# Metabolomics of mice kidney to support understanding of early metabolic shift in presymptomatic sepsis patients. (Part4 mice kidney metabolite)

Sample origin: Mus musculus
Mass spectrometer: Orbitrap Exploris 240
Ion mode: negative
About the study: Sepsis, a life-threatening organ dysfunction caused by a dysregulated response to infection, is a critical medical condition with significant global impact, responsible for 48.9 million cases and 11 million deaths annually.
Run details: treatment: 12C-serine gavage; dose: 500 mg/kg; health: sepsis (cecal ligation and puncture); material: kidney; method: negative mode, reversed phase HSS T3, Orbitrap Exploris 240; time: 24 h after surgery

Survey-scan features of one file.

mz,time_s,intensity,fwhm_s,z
242.079,80,1.9e5,4,-
220.083,80,1.8e5,6,-
257.071,80,1.7e5,3,-
247.963,80,1.2e5,3,-
347.995,80,1.2e5,5,-
216.099,80,5.1e5,4,-
78.959,80,4.5e5,4,-
229.937,80,3.8e5,5,-
224.804,80,3.8e5,4,-
157.931,80,3.7e5,4,-
182.059,80,2.3e5,3,-
226.801,80,2.2e5,4,-
175.942,80,2.1e5,6,-
393.033,80,1.9e5,3,-
201.071,80,1.0e5,5,-
527.139,80,1.0e5,4,-
253.010,80,9.2e4,4,-
402.129,80,9.1e4,3,-
284.947,81,5.7e5,4,-
233.078,81,4.6e5,5,-
611.000,81,4.6e5,3,-
185.947,81,3.4e5,4,-
136.863,81,3.0e5,9,-
423.963,81,2.9e5,3,-
191.020,81,2.8e5,4,-
361.011,81,2.6e5,3,-
143.952,81,2.5e5,5,-
233.930,81,2.1e5,5,-
189.940,81,1.9e5,4,-
186.934,81,1.9e5,5,-
141.936,81,1.8e5,4,-
460.947,81,1.7e5,3,-
282.921,81,1.6e5,3,-
267.945,81,1.5e5,3,-
424.971,81,1.4e5,3,-
266.088,81,1.2e5,4,-
325.950,81,1.2e5,3,-
377.049,81,1.1e5,4,-
142.944,81,1.1e5,4,-
282.999,81,9.0e4,3,-
560.141,81,8.1e4,3,-
203.087,81,7.9e4,6,-
260.125,82,5.3e5,3,-
422.107,82,4.0e5,5,1
110.976,82,3.8e5,3,-
152.002,82,3.5e5,3,-
345.864,82,3.2e5,5,-
102.949,82,2.9e5,17,-
459.940,82,2.6e5,3,-
283.939,82,1.5e5,5,-
581.039,82,1.4e5,3,-
332.066,82,1.4e5,3,-
448.134,82,1.1e5,2,-
284.919,82,1.0e5,3,-
313.881,82,9.9e4,5,-
461.936,82,8.5e4,3,-
152.986,82,4.4e5,3,-
317.147,82,2.4e5,4,-
283.078,82,2.3e5,6,-
301.163,82,2.0e5,3,-
274.919,82,2.0e5,5,-
343.066,82,1.9e5,2,-
262.104,82,1.6e5,3,-
274.152,82,1.4e5,3,-
102.934,82,9.6e4,32,-
310.895,82,9.2e4,5,-
259.060,82,9.1e4,5,-
276.916,82,8.0e4,4,-
300.040,83,4.2e5,3,-
202.084,83,1.8e5,3,-
271.105,83,1.3e5,3,-
187.019,83,1.3e5,4,-
288.131,83,1.2e5,3,-
215.160,83,6.1e5,3,-
145.062,83,4.7e5,3,-
152.120,83,2.9e5,3,-
105.019,83,2.6e5,3,-
273.121,83,2.1e5,3,-
206.103,84,4.4e5,3,-
246.110,84,3.8e5,3,1
146.082,84,3.2e5,3,-
313.953,84,1.8e5,3,-
112.989,84,1.2e5,6,-
315.950,84,1.2e5,3,-
263.002,85,4.6e5,3,1
184.986,85,4.0e5,3,-
166.975,85,1.6e5,3,-
186.983,85,1.4e5,3,-
215.067,85,1.2e5,4,-
339.838,85,9.8e4,5,1
130.999,85,8.8e4,3,-
197.808,85,3.7e5,3,-
195.811,85,2.9e5,3,-
164.836,85,2.6e5,5,-
199.805,85,1.7e5,4,-
255.822,85,1.6e5,3,-
259.023,85,1.3e5,4,-
304.869,85,9.1e4,6,1
183.848,85,8.1e4,5,-
233.078,86,6.0e5,3,1
225.897,86,3.3e5,3,-
215.869,86,3.1e5,3,-
125.873,86,3.1e5,3,-
135.902,86,2.9e5,3,-
237.934,86,2.7e5,4,-
217.866,86,2.3e5,3,-
127.870,86,2.2e5,3,-
207.837,86,1.8e5,3,-
257.819,86,1.8e5,3,-
205.840,86,1.7e5,3,-
219.846,86,1.3e5,3,-
227.895,86,1.1e5,3,-
348.859,86,9.6e4,6,-
170.833,86,9.1e4,4,-
197.902,86,9.0e4,3,-
163.847,86,8.9e4,3,-
221.842,86,8.7e4,3,-
137.899,86,8.4e4,3,-
343.995,86,8.2e4,5,-
209.834,86,7.9e4,3,-
287.052,87,1.7e5,3,1
111.020,87,8.2e4,3,-
185.057,88,2.8e5,3,-
220.083,88,4.5e5,3,1
203.068,88,4.4e5,3,1
259.986,88,3.4e5,3,-
283.078,88,3.2e5,3,1
119.035,88,2.7e5,4,-
374.042,88,2.7e5,3,-
160.062,88,2.6e5,3,-
443.100,88,2.3e5,2,-
266.088,88,2.2e5,3,-
417.917,88,2.2e5,3,1
214.989,88,2.2e5,3,-
179.056,88,2.1e5,3,-
486.975,88,1.9e5,2,-
406.112,88,1.9e5,3,-
284.047,88,1.9e5,3,-
329.044,88,1.8e5,3,-
345.088,88,1.6e5,3,-
101.024,88,1.5e5,5,-
300.990,88,1.4e5,3,-
115.088,88,1.1e5,3,-
75.009,88,1.0e5,7,-
141.936,88,9.1e4,3,-
384.073,88,8.7e4,3,-
363.028,88,8.0e4,3,-
324.094,89,4.4e5,3,1
370.047,89,3.3e5,3,-
103.004,89,2.9e5,3,-
388.058,89,1.8e5,3,1
274.105,89,1.8e5,3,-
267.994,89,1.1e5,3,-
249.958,89,9.4e4,4,-
237.062,90,8.5e4,3,-
317.020,90,8.4e4,3,-
195.051,90,2.5e5,5,1
187.019,90,1.6e5,3,-
263.038,90,1.1e5,3,-
187.120,90,8.8e4,3,-
247.962,91,3.2e5,3,-
116.929,91,2.6e5,20,-
239.930,91,2.5e5,3,-
344.947,91,2.3e5,3,-
100.934,91,1.9e5,4,-
346.944,91,1.5e5,3,-
277.904,91,1.4e5,3,-
260.940,91,1.2e5,2,-
308.971,91,1.1e5,5,-
183.879,91,9.0e4,3,-
271.915,91,8.8e4,3,-
309.887,91,8.8e4,5,-
311.884,91,7.9e4,3,-
354.976,91,7.8e4,3,-
206.973,92,5.5e5,6,-
135.902,92,5.3e5,3,-
157.872,92,5.2e5,4,-
215.869,92,4.8e5,3,-
125.873,92,4.5e5,3,-
217.866,92,3.3e5,5,-
127.870,92,3.0e5,4,-
183.848,92,2.5e5,4,-
205.840,92,2.2e5,5,-
178.880,92,2.2e5,4,-
207.837,92,2.1e5,5,-
197.808,92,2.0e5,5,-
195.811,92,1.6e5,5,-
197.902,92,1.5e5,3,-
185.845,92,1.4e5,5,-
219.845,92,1.2e5,5,-
159.869,92,1.1e5,4,-
238.875,92,9.7e4,4,-
255.822,92,9.7e4,5,-
199.805,92,9.4e4,5,-
148.879,92,8.6e4,5,-
257.819,92,8.5e4,5,-
221.843,92,8.4e4,5,-
161.850,92,8.2e4,5,-
163.847,92,8.1e4,5,-
228.846,92,7.9e4,4,-
